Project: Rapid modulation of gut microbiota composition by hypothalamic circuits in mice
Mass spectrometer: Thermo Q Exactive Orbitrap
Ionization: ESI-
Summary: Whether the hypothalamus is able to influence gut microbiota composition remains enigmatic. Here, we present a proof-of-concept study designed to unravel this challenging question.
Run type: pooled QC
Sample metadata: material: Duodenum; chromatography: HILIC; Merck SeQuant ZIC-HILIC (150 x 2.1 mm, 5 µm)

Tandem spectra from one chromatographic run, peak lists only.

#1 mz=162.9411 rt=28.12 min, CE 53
61.9884  100, 62.4049  4, 78.9891  4, 81.5789  3, 116.8141  4, 127.4284  4

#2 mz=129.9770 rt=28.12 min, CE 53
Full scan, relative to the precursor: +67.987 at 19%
50.4209  4, 61.9883  100, 91.9900  6, 115.6729  4

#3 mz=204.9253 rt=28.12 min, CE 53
61.9884  100, 99.9270  5, 119.9480  9, 119.9880  5, 189.9961  5, 190.1617  6, 192.1890  6

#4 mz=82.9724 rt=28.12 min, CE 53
70.0695  96, 75.0288  100

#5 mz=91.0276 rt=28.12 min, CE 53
74.5569  90, 78.8573  85, 79.1093  100, 79.7813  86

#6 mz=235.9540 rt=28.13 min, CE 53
60.9451  6, 61.9885  100, 91.9877  8, 91.9927  15, 195.0974  7

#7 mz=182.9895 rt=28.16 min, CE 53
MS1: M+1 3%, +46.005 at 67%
68.9959  100, 112.9872  26

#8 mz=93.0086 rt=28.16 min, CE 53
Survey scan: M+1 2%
61.9591  36, 63.9477  36, 65.0146  74, 65.9985  56, 74.9831  31, 83.0603  38, 93.0105  100

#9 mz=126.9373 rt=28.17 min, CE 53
50.9694  12, 52.8548  13, 53.8602  15, 55.6840  11, 82.9466  100, 86.7095  14

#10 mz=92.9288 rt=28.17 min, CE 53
59.9921  36, 64.0067  36, 65.0145  100, 65.9990  40, 66.0201  33, 82.9481  42, 85.0642  35, 92.9286  63

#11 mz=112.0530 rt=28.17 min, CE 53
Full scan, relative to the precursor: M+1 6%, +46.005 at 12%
53.6649  12, 70.4688  12, 85.7111  12, 112.0530  100

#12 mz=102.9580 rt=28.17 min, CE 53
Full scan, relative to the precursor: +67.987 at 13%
54.1726  47, 54.1753  47, 61.9884  100, 70.7691  52, 74.8035  53, 79.5625  64, 84.1604  54, 84.2713  49, 91.9923  68

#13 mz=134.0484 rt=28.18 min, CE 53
63.0178  19, 85.9970  19, 92.0262  27, 107.0380  46, 134.0488  100

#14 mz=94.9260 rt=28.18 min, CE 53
56.2956  79, 56.9506  82, 67.5714  80, 87.2063  97, 92.8207  97, 94.9258  100

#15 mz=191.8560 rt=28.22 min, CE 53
61.9883  100, 91.9928  11, 145.8633  44, 163.8741  36

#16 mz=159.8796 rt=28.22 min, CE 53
55.9860  11, 61.9883  100, 66.0398  16, 141.8697  69, 159.8799  49

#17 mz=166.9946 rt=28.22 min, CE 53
56.0003  21, 65.0842  24, 68.9958  100, 105.9529  22

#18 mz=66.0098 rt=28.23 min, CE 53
53.4207  2, 66.0098  100

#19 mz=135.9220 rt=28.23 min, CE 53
52.0658  9, 61.9883  100, 69.0829  10, 91.9925  12

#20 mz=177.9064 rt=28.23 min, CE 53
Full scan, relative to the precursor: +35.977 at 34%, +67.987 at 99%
54.4961  12, 56.4328  13, 61.9884  100, 91.9915  18, 114.6050  15, 119.9476  15, 166.3452  13

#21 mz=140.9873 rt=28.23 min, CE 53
51.0005  47, 91.9917  100, 99.0243  53, 122.8715  50, 133.8745  51

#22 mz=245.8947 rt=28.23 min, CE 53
61.9884  100, 91.9900  3

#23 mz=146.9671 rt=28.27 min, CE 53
61.9884  100

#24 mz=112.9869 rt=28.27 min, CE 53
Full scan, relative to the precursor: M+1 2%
68.9958  100, 112.9868  4

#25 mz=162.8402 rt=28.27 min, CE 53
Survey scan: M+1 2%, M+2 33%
54.6318  3, 61.9883  70, 77.6874  3, 91.9903  4, 162.8406  100

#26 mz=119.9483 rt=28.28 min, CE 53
61.9883  100

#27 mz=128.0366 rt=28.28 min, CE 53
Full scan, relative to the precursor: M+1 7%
54.1674  7, 79.1169  7, 80.3467  8, 94.4326  9, 128.0367  100

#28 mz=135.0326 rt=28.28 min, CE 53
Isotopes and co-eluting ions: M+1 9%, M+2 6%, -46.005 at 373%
50.0165  8, 52.0182  9, 65.0145  49, 66.0099  16, 89.0250  14, 92.0263  100, 135.0325  54

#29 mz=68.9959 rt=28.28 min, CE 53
68.9317  26, 69.0098  100

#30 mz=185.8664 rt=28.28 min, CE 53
61.9884  100, 65.9697  16, 74.9743  18, 91.9895  33, 139.8741  75, 157.8843  40
